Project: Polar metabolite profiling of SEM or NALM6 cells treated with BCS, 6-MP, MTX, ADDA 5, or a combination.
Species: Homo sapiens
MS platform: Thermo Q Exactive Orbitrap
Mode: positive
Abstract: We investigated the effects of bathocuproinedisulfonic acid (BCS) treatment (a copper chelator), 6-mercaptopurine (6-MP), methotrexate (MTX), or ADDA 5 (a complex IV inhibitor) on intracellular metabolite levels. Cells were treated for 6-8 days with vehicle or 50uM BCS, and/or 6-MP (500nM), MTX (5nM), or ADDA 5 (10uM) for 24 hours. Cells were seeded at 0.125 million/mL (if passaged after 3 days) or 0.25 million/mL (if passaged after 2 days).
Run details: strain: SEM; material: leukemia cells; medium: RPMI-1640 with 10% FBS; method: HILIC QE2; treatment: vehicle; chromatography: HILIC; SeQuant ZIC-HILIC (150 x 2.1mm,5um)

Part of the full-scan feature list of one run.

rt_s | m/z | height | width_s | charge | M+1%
435 | 398.118 | 2.6e5 | 15 | - | -
435 | 317.086 | 2.6e5 | 10 | - | -
435 | 224.103 | 2.6e5 | 32 | - | -
435 | 535.113 | 2.6e5 | 10 | - | -
435 | 468.070 | 2.5e5 | 7 | - | -
435 | 95.060 | 2.4e5 | 13 | - | -
435 | 323.087 | 2.4e5 | 12 | - | -
435 | 370.124 | 2.3e5 | 19 | - | -
435 | 368.108 | 2.2e5 | 15 | - | -
435 | 441.161 | 2.0e5 | 10 | - | -
435 | 298.103 | 1.9e5 | 10 | - | -
435 | 194.093 | 1.9e5 | 41 | - | -
435 | 285.119 | 1.7e5 | 7 | - | -
435 | 360.111 | 1.6e5 | 18 | - | -
435 | 261.071 | 1.6e5 | 12 | - | -
435 | 339.129 | 1.5e5 | 32 | - | -
435 | 168.069 | 1.4e5 | 15 | - | -
435 | 139.087 | 1.4e5 | 19 | - | -
435 | 268.129 | 1.2e5 | 13 | - | -
436 | 347.108 | 1.2e6 | 13 | 1 | 15
436 | 149.071 | 1.1e6 | 15 | - | -
436 | 297.069 | 7.3e5 | 16 | - | -
436 | 386.119 | 6.5e5 | 15 | - | -
436 | 313.066 | 5.6e5 | 13 | - | -
436 | 241.082 | 5.2e5 | 15 | - | -
436 | 297.108 | 4.3e5 | 13 | - | -
436 | 357.092 | 4.3e5 | 15 | - | -
436 | 272.088 | 4.2e5 | 13 | - | -
436 | 328.113 | 3.6e5 | 15 | - | -
436 | 356.108 | 2.8e5 | 15 | - | -
436 | 258.108 | 2.7e5 | 10 | - | -
436 | 325.103 | 2.5e5 | 16 | - | -
436 | 187.108 | 2.2e5 | 9 | - | -
436 | 188.055 | 2.1e5 | 13 | - | -
436 | 88.022 | 2.1e5 | 240 | - | -
436 | 179.082 | 1.9e5 | 25 | - | -
436 | 481.138 | 1.9e5 | 22 | - | -
436 | 327.118 | 1.8e5 | 44 | - | -
436 | 128.071 | 1.7e5 | 70 | - | -
438 | 243.097 | 1.0e6 | 20 | - | -
438 | 121.081 | 9.8e5 | 19 | - | -
438 | 361.124 | 8.7e5 | 16 | - | -
438 | 525.146 | 8.7e5 | 12 | 1 | 24
438 | 121.040 | 8.6e5 | 13 | - | -
438 | 325.064 | 7.2e5 | 13 | - | -
438 | 308.097 | 6.5e5 | 15 | - | -
438 | 310.066 | 5.8e5 | 12 | - | -
438 | 417.114 | 5.3e5 | 16 | - | -
438 | 186.040 | 5.0e5 | 16 | - | -
438 | 391.134 | 3.9e5 | 16 | - | -
438 | 373.123 | 3.9e5 | 15 | - | -
438 | 521.098 | 3.7e5 | 13 | - | -
438 | 151.050 | 3.6e5 | 15 | - | -
438 | 375.103 | 3.5e5 | 13 | - | -
438 | 261.144 | 3.5e5 | 12 | - | -
438 | 241.045 | 2.9e5 | 10 | - | -
438 | 121.076 | 2.8e5 | 19 | - | -
438 | 256.080 | 2.8e5 | 37 | - | -
438 | 258.073 | 2.8e5 | 10 | - | -
438 | 217.118 | 2.5e5 | 13 | - | -
438 | 345.092 | 2.5e5 | 10 | - | -
438 | 332.097 | 2.4e5 | 51 | - | -
438 | 524.043 | 2.4e5 | 9 | - | -
438 | 209.092 | 2.4e5 | 7 | - | -
438 | 413.082 | 2.2e5 | 9 | - | -
438 | 238.082 | 2.1e5 | 12 | - | -
438 | 374.119 | 2.1e5 | 13 | - | -
438 | 300.118 | 2.0e5 | 10 | - | -
438 | 470.140 | 1.9e5 | 7 | - | -
438 | 334.076 | 1.9e5 | 13 | - | -
438 | 481.052 | 1.8e5 | 7 | - | -
438 | 172.024 | 1.8e5 | 10 | - | -
438 | 347.097 | 1.7e5 | 15 | - | -
438 | 354.102 | 1.6e5 | 12 | - | -
438 | 380.109 | 1.6e5 | 22 | - | -
438 | 314.050 | 1.5e5 | 9 | - | -
439 | 344.108 | 1.2e6 | 18 | 1 | 18
439 | 415.098 | 1.1e6 | 16 | - | -
439 | 415.080 | 1.1e6 | 16 | 1 | 26
439 | 259.092 | 1.0e6 | 32 | - | -
439 | 239.066 | 1.0e6 | 19 | - | -
439 | 272.076 | 9.9e5 | 18 | - | -
439 | 199.071 | 9.3e5 | 15 | - | -
439 | 371.054 | 7.7e5 | 12 | - | -
439 | 328.077 | 7.6e5 | 12 | - | -
439 | 385.087 | 5.7e5 | 16 | - | -
439 | 340.113 | 5.1e5 | 15 | - | -
439 | 425.140 | 5.0e5 | 12 | - | -
439 | 117.068 | 4.8e5 | 18 | - | -
439 | 403.080 | 4.7e5 | 13 | - | -
439 | 190.107 | 4.5e5 | 22 | - | -
439 | 423.049 | 4.4e5 | 12 | - | -
439 | 482.086 | 4.3e5 | 13 | - | -
439 | 772.066 | 4.0e5 | 13 | 1 | 46
439 | 181.061 | 4.0e5 | 15 | - | -
439 | 438.124 | 3.9e5 | 13 | - | -
439 | 424.080 | 3.7e5 | 12 | - | -
439 | 468.124 | 3.6e5 | 18 | - | -
439 | 125.035 | 3.5e5 | 12 | - | -
439 | 590.101 | 3.5e5 | 19 | - | -
439 | 313.103 | 3.4e5 | 57 | - | -
439 | 457.064 | 3.4e5 | 10 | - | -
439 | 367.059 | 3.3e5 | 12 | - | -
439 | 369.092 | 3.2e5 | 18 | - | -
439 | 512.097 | 3.2e5 | 13 | - | -
439 | 143.045 | 3.2e5 | 13 | - | -
439 | 233.066 | 3.1e5 | 13 | - | -
439 | 227.103 | 3.1e5 | 13 | - | -
439 | 395.129 | 3.1e5 | 16 | - | -
439 | 296.087 | 3.0e5 | 10 | - | -
439 | 554.107 | 3.0e5 | 22 | - | -
439 | 177.066 | 3.0e5 | 15 | - | -
439 | 255.061 | 2.8e5 | 16 | - | -
439 | 400.080 | 2.6e5 | 10 | - | -
439 | 231.061 | 2.6e5 | 10 | - | -
439 | 388.134 | 2.5e5 | 19 | - | -
439 | 434.129 | 2.5e5 | 7 | - | -
439 | 540.092 | 2.4e5 | 9 | - | -
439 | 412.098 | 2.3e5 | 7 | - | -
439 | 515.060 | 2.3e5 | 13 | - | -
439 | 401.082 | 2.2e5 | 12 | - | -
439 | 416.129 | 2.2e5 | 13 | - | -
439 | 223.071 | 2.1e5 | 16 | - | -
439 | 455.090 | 2.0e5 | 22 | - | -
439 | 135.055 | 1.7e5 | 13 | - | -
439 | 277.055 | 1.7e5 | 15 | - | -
439 | 150.055 | 1.7e5 | 13 | - | -
439 | 527.097 | 1.6e5 | 9 | - | -
439 | 304.113 | 1.6e5 | 9 | - | -
439 | 151.087 | 1.5e5 | 10 | - | -
441 | 258.061 | 1.1e6 | 48 | - | -
441 | 155.045 | 1.0e6 | 15 | - | -
441 | 399.103 | 7.5e5 | 15 | - | -
441 | 329.097 | 6.0e5 | 26 | - | -
441 | 274.080 | 5.3e5 | 10 | - | -
441 | 137.035 | 4.5e5 | 13 | - | -
441 | 427.098 | 3.9e5 | 12 | - | -
441 | 140.034 | 3.3e5 | 19 | - | -
441 | 171.040 | 2.8e5 | 13 | - | -
441 | 176.092 | 2.8e5 | 18 | - | -
441 | 311.087 | 2.7e5 | 23 | - | -
441 | 210.040 | 2.6e5 | 15 | - | -
441 | 393.038 | 2.2e5 | 16 | - | -
441 | 329.061 | 2.2e5 | 12 | - | -
441 | 367.005 | 2.1e5 | 12 | - | -
441 | 301.066 | 1.9e5 | 18 | - | -
441 | 441.060 | 1.9e5 | 13 | - | -
441 | 282.061 | 1.8e5 | 12 | - | -
441 | 572.117 | 1.8e5 | 20 | - | -
441 | 157.097 | 1.7e5 | 20 | - | -
441 | 224.055 | 1.6e5 | 12 | - | -
442 | 175.071 | 8.9e5 | 22 | - | -
442 | 165.066 | 5.3e5 | 23 | - | -
442 | 279.058 | 3.6e5 | 23 | - | -
442 | 372.140 | 3.1e5 | 15 | - | -
442 | 391.098 | 2.8e5 | 15 | - | -
442 | 320.078 | 2.5e5 | 10 | - | -
442 | 640.035 | 2.3e5 | 12 | - | -
442 | 172.141 | 1.6e5 | 225 | - | -
442 | 269.113 | 1.6e5 | 41 | - | -
442 | 191.164 | 1.6e5 | 34 | - | -
444 | 319.065 | 1.1e6 | 13 | - | -
444 | 211.071 | 1.0e6 | 15 | - | -
444 | 228.050 | 7.1e5 | 19 | - | -
444 | 328.064 | 3.2e5 | 13 | - | -
444 | 317.048 | 2.6e5 | 51 | - | -
444 | 284.087 | 2.1e5 | 12 | - | -
444 | 203.074 | 1.9e5 | 40 | - | -
444 | 365.119 | 1.8e5 | 16 | - | -
444 | 424.108 | 1.7e5 | 12 | - | -
444 | 178.050 | 1.6e5 | 48 | - | -
444 | 195.061 | 1.4e5 | 12 | - | -
445 | 246.061 | 1.1e6 | 13 | - | -
445 | 384.153 | 9.4e5 | 12 | - | -
445 | 174.076 | 9.2e5 | 67 | - | -
445 | 383.054 | 3.8e5 | 13 | - | -
445 | 289.072 | 2.8e5 | 29 | - | -
445 | 193.061 | 2.5e5 | 15 | - | -
445 | 322.103 | 2.3e5 | 47 | - | -
445 | 127.039 | 1.9e5 | 35 | - | -
445 | 396.085 | 1.5e5 | 54 | - | -
445 | 96.044 | 1.5e5 | 10 | - | -
447 | 113.035 | 5.4e5 | 13 | - | -
447 | 167.034 | 3.1e5 | 34 | - | -
447 | 95.024 | 2.3e5 | 10 | - | -
447 | 179.034 | 2.2e5 | 22 | - | -
447 | 221.085 | 1.8e5 | 21 | - | -
448 | 228.062 | 9.2e5 | 13 | - | -
448 | 209.045 | 7.3e5 | 26 | - | -
448 | 149.044 | 4.8e5 | 16 | - | -
448 | 381.045 | 3.6e5 | 12 | - | -
448 | 185.045 | 3.4e5 | 28 | - | -
448 | 786.163 | 2.8e5 | 15 | - | -
448 | 279.071 | 2.8e5 | 23 | - | -
448 | 341.047 | 2.1e5 | 10 | - | -
448 | 97.028 | 1.8e5 | 18 | - | -
448 | 71.013 | 1.6e5 | 9 | - | -
448 | 203.055 | 1.5e5 | 15 | - | -
448 | 421.037 | 1.5e5 | 9 | - | -
448 | 188.092 | 1.4e5 | 15 | - | -
